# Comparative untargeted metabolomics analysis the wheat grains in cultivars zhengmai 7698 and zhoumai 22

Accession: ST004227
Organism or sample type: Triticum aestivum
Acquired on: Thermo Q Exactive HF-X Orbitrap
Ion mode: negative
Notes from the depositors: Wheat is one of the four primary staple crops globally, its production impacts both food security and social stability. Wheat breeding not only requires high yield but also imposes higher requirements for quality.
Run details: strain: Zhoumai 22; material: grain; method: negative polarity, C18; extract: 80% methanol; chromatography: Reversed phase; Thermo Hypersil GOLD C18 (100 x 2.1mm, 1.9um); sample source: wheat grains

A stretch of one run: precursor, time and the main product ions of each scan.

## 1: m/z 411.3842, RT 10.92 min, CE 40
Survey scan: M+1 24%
m/z = 148.1301, 156.9223, 206.8976, 213.9873, 221.9985, 265.8207, 274.8878, 300.9725, 363.3705, 365.3789, 411.3849
RA = 1, 1, 6, 19, 1, 1, 3, 3, 2, 39, 100

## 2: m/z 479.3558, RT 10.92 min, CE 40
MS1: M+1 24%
m/z = 50.9311, 62.0065, 79.9568, 87.0084, 206.9006, 300.9768, 301.0185, 323.1751, 337.1859, 342.8748, 351.2007, 365.2207, 411.3315, 411.3911, 451.6705, 479.3567
RA = 1, 1, 2, 3, 4, 11, 3, 2, 7, 2, 8, 2, 1, 5, 2, 100

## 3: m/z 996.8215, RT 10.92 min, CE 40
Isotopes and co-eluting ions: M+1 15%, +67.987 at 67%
m/z = 77.9408, 80.6869, 85.4171, 89.2600, 200.3739, 217.5767, 217.6031, 300.9985, 346.2538
RA = 19, 23, 19, 27, 20, 67, 100, 46, 20

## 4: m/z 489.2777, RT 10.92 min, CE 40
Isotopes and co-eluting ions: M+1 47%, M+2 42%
m/z = 148.9570, 216.9452, 267.0830, 283.0780, 283.1105, 284.9361, 300.0799, 301.0016
RA = 4, 3, 5, 4, 100, 5, 2, 10

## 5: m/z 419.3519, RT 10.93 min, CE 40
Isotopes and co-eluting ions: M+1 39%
m/z = 123.0443, 124.0152, 136.0516, 151.0762, 281.2501, 283.2551, 300.9736, 301.0117, 351.3270, 352.7000, 419.3542
RA = 9, 2, 10, 2, 3, 11, 3, 2, 3, 2, 100

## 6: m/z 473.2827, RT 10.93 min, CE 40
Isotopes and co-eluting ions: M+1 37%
m/z = 71.0479, 89.9429, 205.1594, 267.1176, 300.9818, 357.3192, 403.3624, 405.3724, 430.1029, 451.0296, 457.2579, 473.2824
RA = 1, 2, 14, 2, 10, 2, 2, 2, 2, 2, 5, 100

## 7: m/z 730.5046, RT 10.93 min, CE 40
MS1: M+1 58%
m/z = 78.9585, 152.9968, 255.2357, 271.2289, 273.1825, 290.7340, 300.9798, 398.3683, 710.5860, 710.7084, 730.5044
RA = 38, 50, 63, 82, 16, 19, 100, 16, 26, 24, 74

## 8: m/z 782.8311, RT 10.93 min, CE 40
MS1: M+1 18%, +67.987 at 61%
m/z = 63.0736, 66.0279, 138.9676, 159.1004, 180.0831, 300.9774, 710.8931
RA = 20, 19, 18, 27, 20, 100, 56

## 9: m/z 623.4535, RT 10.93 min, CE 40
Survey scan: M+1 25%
m/z = 58.0841, 67.0090, 192.2234, 206.8201, 255.2333, 264.1926, 267.2001, 278.8058, 285.2130, 293.1782, 300.9157, 300.9684, 301.0068, 623.4536
RA = 16, 15, 17, 17, 87, 17, 46, 16, 17, 26, 16, 37, 38, 100

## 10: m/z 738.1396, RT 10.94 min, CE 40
m/z = 71.9518, 78.9579, 85.9499, 89.9836, 96.9692, 152.9948, 279.2331, 300.9651, 301.0140, 425.5222, 458.2742, 725.3018
RA = 2, 26, 2, 2, 2, 31, 100, 4, 4, 2, 2, 2

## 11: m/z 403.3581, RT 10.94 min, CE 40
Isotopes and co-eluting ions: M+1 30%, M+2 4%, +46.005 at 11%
m/z = 81.0336, 122.0379, 214.1134, 214.1389, 300.9769, 301.0180, 359.3724, 361.3479, 403.3581
RA = 2, 1, 1, 4, 1, 1, 1, 6, 100

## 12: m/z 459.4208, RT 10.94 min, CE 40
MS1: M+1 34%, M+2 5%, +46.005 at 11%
m/z = 51.0461, 51.0490, 81.0334, 122.0377, 300.9891, 417.4093, 459.4211
RA = 3, 1, 1, 1, 1, 3, 100

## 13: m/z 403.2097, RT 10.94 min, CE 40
m/z = 81.0334, 122.0378, 300.9980, 359.3694, 361.3478
RA = 32, 12, 25, 17, 100

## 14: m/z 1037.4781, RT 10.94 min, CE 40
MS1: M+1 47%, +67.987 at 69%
m/z = 118.8970, 300.9902, 710.3311, 833.5297
RA = 9, 100, 21, 15

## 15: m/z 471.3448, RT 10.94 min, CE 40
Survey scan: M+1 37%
m/z = 88.9040, 100.9332, 112.9854, 115.9124, 115.9210, 130.9432, 145.1430, 170.8009, 198.9335, 213.9850, 214.0208, 214.0598, 214.0928, 301.0051, 361.3514, 403.3584, 471.3506
RA = 4, 6, 7, 4, 12, 18, 4, 3, 9, 5, 21, 11, 4, 5, 7, 100, 18

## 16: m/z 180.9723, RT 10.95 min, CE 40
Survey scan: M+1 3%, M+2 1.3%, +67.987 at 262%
m/z = 112.9845, 149.0088
RA = 100, 3

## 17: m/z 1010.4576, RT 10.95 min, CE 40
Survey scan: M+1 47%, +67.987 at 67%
m/z = 188.0212, 232.9935, 279.2390, 300.9973, 354.7720, 710.4345, 738.5139
RA = 16, 15, 27, 100, 15, 31, 33

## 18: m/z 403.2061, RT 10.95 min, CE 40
m/z = 81.0336, 122.0363, 300.9731, 301.0157, 359.3685, 361.3477
RA = 26, 12, 24, 13, 14, 100

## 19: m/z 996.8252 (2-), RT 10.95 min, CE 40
m/z = 175.8989, 213.8527, 213.8773, 247.4527, 301.0010, 326.6845, 370.0086, 535.2192, 729.0754
RA = 6, 11, 100, 6, 25, 6, 6, 6, 6

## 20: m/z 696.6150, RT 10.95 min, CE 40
m/z = 58.9134, 62.0948, 78.9579, 96.9692, 152.9950, 154.0007, 253.2207, 255.2356, 279.2332, 280.2357, 300.9961, 351.3637, 372.2764, 397.3754, 398.7182, 415.2261, 416.2296, 433.2360, 434.2439
RA = 5, 5, 100, 13, 85, 7, 13, 7, 90, 87, 34, 25, 9, 16, 6, 41, 46, 10, 12

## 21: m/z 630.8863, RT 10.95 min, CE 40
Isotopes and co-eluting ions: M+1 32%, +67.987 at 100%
m/z = 76.9852, 300.9725, 301.0157, 353.7340, 440.8884, 506.2287, 527.2630
RA = 17, 100, 62, 18, 19, 17, 19

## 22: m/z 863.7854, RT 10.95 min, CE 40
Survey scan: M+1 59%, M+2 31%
m/z = 79.1108, 107.1423, 139.0329, 140.8892, 296.7898, 300.9769, 301.0381, 519.9276
RA = 23, 23, 19, 20, 23, 100, 41, 29

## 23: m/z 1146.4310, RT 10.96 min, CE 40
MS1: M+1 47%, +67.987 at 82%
m/z = 87.3532, 93.3441, 154.1723, 213.4957, 213.5219, 301.0025, 314.4630
RA = 8, 7, 7, 55, 100, 35, 8

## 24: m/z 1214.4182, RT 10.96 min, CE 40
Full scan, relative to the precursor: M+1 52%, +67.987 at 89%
m/z = 93.9307, 159.2062, 192.0177, 234.0243, 300.9779, 380.2581, 714.0402
RA = 10, 12, 11, 10, 100, 12, 32

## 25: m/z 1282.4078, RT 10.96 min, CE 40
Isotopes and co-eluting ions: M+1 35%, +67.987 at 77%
m/z = 214.8036, 300.8301, 300.9704, 301.0117, 535.7797, 710.1600
RA = 24, 31, 100, 76, 34, 50

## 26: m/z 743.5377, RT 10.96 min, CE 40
m/z = 78.9580, 81.8928, 83.8928, 152.9948, 255.2328, 277.2173, 279.2376, 281.2494, 283.2680, 301.0009, 307.2948, 522.8839
RA = 25, 3, 3, 31, 60, 100, 9, 4, 5, 8, 4, 4

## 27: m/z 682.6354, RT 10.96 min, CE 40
m/z = 118.0510, 159.1427, 159.1582, 205.1925, 300.9921, 382.8288, 383.3541, 682.6428
RA = 20, 25, 25, 23, 100, 23, 24, 91

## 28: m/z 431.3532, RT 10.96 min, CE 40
m/z = 114.9883, 130.9838, 132.1544, 152.9975, 158.9778, 210.1062, 218.1004, 226.9658, 300.9923, 323.8072, 344.1454, 403.3613
RA = 25, 44, 14, 13, 100, 16, 13, 77, 32, 13, 12, 22

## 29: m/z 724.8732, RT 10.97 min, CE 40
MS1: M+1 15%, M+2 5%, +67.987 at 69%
m/z = 112.9854, 300.9700, 301.0128, 316.9524, 710.3467
RA = 89, 99, 100, 39, 60

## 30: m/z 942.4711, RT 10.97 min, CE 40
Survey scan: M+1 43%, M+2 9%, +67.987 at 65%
m/z = 126.9537, 279.2369, 300.9869, 313.0243, 738.5219
RA = 28, 100, 70, 32, 73

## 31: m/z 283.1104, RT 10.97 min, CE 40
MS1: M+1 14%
m/z = 64.0571, 64.9909, 66.9380, 159.1214, 202.9955, 214.9945, 216.9912, 267.0793, 268.0917, 283.1106
RA = 1, 1, 1, 1, 1, 1, 1, 9, 2, 100

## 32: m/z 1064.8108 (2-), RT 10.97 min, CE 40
m/z = 161.9940, 213.3397, 229.1014, 300.9702, 301.0138, 358.1984, 710.3205, 899.7488
RA = 19, 19, 20, 100, 78, 22, 46, 24

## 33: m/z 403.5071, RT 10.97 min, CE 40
m/z = 81.0333, 122.0373, 359.3700, 361.3477
RA = 28, 16, 17, 100

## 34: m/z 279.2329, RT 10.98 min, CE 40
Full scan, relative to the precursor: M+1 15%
m/z = 190.9960, 238.9961, 279.2330
RA = 1, 1, 100

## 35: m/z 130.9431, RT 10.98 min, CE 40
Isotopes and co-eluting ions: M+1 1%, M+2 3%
m/z = 52.1203, 52.5556, 61.1915, 62.4276
RA = 50, 51, 52, 100

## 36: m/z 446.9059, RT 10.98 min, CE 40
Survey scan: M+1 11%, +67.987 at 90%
m/z = 107.1282, 118.9665, 146.9603, 174.9555, 225.0097, 242.9433, 300.9800, 310.9324
RA = 2, 5, 42, 100, 4, 44, 7, 5

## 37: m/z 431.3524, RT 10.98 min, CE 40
m/z = 54.9029, 114.9888, 130.9843, 158.9778, 205.8344, 213.1004, 226.9660, 301.0006, 385.3535, 403.3639, 429.3428
RA = 12, 17, 47, 100, 12, 12, 71, 75, 14, 25, 13

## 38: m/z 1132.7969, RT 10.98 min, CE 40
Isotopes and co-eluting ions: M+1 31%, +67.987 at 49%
m/z = 218.0560, 300.9771, 301.0144, 469.1243, 744.9200, 799.7457
RA = 31, 100, 39, 33, 35, 33

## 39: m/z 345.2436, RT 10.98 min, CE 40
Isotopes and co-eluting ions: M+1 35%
m/z = 119.0503, 160.8400, 165.8845, 216.1945, 216.2198, 264.9902, 300.9784, 301.0138, 301.2542, 345.2437
RA = 6, 4, 4, 30, 12, 7, 10, 5, 100, 84

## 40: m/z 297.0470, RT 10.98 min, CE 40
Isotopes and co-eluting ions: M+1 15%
m/z = 92.9279, 100.0694, 127.1599, 132.9817, 149.0087, 160.9776, 216.1924, 216.2267, 228.9666, 228.9912, 256.9861, 264.9852, 276.9922, 281.0209, 297.0474
RA = 21, 5, 5, 9, 40, 18, 20, 8, 7, 12, 13, 28, 7, 11, 100

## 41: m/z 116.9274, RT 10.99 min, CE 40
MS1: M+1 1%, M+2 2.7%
m/z = 57.0326, 103.0026, 114.8582, 116.9277
RA = 13, 12, 12, 100

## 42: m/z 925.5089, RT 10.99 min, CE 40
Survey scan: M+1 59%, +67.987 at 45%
m/z = 130.9673, 300.9621, 301.0050, 527.8649, 712.0980, 853.3043
RA = 14, 25, 100, 14, 31, 16

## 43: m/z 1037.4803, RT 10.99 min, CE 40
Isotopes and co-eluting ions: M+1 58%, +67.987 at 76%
m/z = 202.9430, 300.9772, 301.0129, 413.5048, 577.4005
RA = 46, 100, 56, 56, 42

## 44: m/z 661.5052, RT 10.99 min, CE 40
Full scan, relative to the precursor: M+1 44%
m/z = 155.1661, 178.2240, 300.9734, 301.0165
RA = 36, 35, 100, 40

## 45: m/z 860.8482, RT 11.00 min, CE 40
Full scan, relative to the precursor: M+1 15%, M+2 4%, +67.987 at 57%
m/z = 300.9957, 624.9708, 628.8276, 710.2574, 710.3748
RA = 100, 13, 13, 19, 19

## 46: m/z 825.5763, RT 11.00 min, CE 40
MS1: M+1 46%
m/z = 71.9537, 82.9093, 183.1580, 248.1944, 300.9816, 582.6735, 583.6844, 637.1792, 710.4796
RA = 15, 15, 13, 15, 100, 18, 18, 17, 31

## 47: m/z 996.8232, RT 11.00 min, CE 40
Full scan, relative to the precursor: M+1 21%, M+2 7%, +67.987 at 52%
m/z = 232.0202, 300.9990, 341.1455, 443.8826, 711.4089
RA = 13, 100, 15, 12, 40

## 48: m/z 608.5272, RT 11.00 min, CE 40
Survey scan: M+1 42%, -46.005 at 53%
m/z = 53.0215, 239.1787, 300.9936, 316.2118, 558.7042, 562.5287
RA = 12, 13, 100, 13, 12, 24

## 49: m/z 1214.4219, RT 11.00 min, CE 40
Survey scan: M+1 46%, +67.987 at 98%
m/z = 279.2337, 283.9077, 300.9328, 300.9917, 552.6039, 713.5101, 1200.6261
RA = 21, 14, 22, 100, 16, 26, 17

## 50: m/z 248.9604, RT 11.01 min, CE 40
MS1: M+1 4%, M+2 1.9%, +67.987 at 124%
m/z = 112.9845, 180.9727
RA = 100, 3

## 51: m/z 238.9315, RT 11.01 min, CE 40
m/z = 74.9896, 91.0210, 102.9557, 112.9860, 149.0104, 190.9947, 216.8834, 216.9102, 222.9936, 223.0281
RA = 5, 8, 52, 4, 3, 2, 4, 3, 3, 100

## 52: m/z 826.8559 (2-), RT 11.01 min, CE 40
m/z = 122.9433, 277.6984, 279.2333, 279.2651, 280.2360, 281.2473, 282.2517, 288.4880, 300.9886, 604.1174, 646.6134, 664.6207, 709.9055, 766.5471
RA = 10, 10, 100, 15, 20, 26, 17, 10, 88, 11, 16, 13, 26, 59

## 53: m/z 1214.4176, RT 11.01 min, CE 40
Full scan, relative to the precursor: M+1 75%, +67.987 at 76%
m/z = 112.9836, 242.1702, 279.2342, 301.0034, 318.6832, 384.0208, 412.9784, 682.2809, 711.1443, 1091.1099
RA = 34, 21, 22, 100, 24, 20, 21, 22, 20, 23

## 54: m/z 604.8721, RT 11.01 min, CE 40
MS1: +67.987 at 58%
m/z = 69.9426, 300.9865, 355.2263, 460.4755
RA = 8, 100, 10, 9

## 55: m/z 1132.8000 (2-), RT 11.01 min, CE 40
m/z = 185.2688, 258.6224, 300.9926, 334.9554, 339.2636, 410.5515, 597.8677, 710.9745, 897.6834, 981.7278, 1333.4993, 1987.5272
RA = 14, 14, 100, 16, 16, 16, 14, 29, 17, 18, 15, 18

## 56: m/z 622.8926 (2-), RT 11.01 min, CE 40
m/z = 134.6813, 221.6800, 221.7007, 221.7261, 245.9666, 257.3463, 281.1649, 300.9766, 301.0258, 313.4960, 342.5951, 543.9581, 1208.7094
RA = 40, 64, 91, 53, 43, 47, 44, 100, 45, 50, 48, 43, 62

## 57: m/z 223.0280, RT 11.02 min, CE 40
m/z = 74.9896, 92.9946, 93.0002, 112.9855, 149.0086, 154.9953, 182.9886, 202.9958, 206.9966, 223.0278
RA = 8, 1, 3, 1, 8, 1, 1, 1, 4, 100

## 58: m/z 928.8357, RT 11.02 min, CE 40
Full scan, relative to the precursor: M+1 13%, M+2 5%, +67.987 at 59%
m/z = 69.0572, 114.0131, 213.7525, 213.7771, 276.8111, 291.7462, 301.0015, 441.9908, 842.9808
RA = 7, 5, 9, 100, 6, 6, 28, 7, 7

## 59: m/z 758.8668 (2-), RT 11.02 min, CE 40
m/z = 152.9940, 156.7482, 158.2623, 172.0226, 255.2318, 300.9961, 392.4465, 710.8486, 710.9711, 712.5415, 791.7092, 1249.8962
RA = 24, 15, 17, 15, 48, 100, 16, 30, 29, 28, 19, 17

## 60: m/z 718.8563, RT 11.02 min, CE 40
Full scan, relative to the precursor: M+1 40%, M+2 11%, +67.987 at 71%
m/z = 81.0671, 171.1511, 217.9608, 255.2362, 300.9760, 301.0092, 394.8657, 645.5154
RA = 15, 14, 100, 16, 22, 19, 14, 15

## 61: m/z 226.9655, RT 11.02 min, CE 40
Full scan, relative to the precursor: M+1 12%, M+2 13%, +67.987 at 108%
m/z = 63.0961, 70.9984, 86.9936, 102.9887, 114.9876, 130.9827, 142.9935, 158.9778, 162.9998, 178.9936, 181.0730, 206.9892, 207.0097, 215.1486, 215.1738
RA = 3, 4, 11, 11, 13, 78, 8, 100, 6, 6, 3, 6, 3, 7, 26

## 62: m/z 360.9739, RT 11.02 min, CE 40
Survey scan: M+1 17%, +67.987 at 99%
m/z = 52.9189, 89.0232, 96.9598, 112.9857, 157.0110, 213.8465, 213.8729, 225.0011, 252.9901, 268.1987, 293.1824, 301.0017, 324.8345
RA = 6, 100, 6, 22, 86, 54, 46, 13, 6, 6, 12, 33, 6

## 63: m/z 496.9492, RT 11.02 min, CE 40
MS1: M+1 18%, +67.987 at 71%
m/z = 89.0231, 93.9791, 112.9857, 119.9642, 157.0131, 292.9903, 300.9880, 413.0276
RA = 76, 13, 42, 14, 57, 29, 100, 15
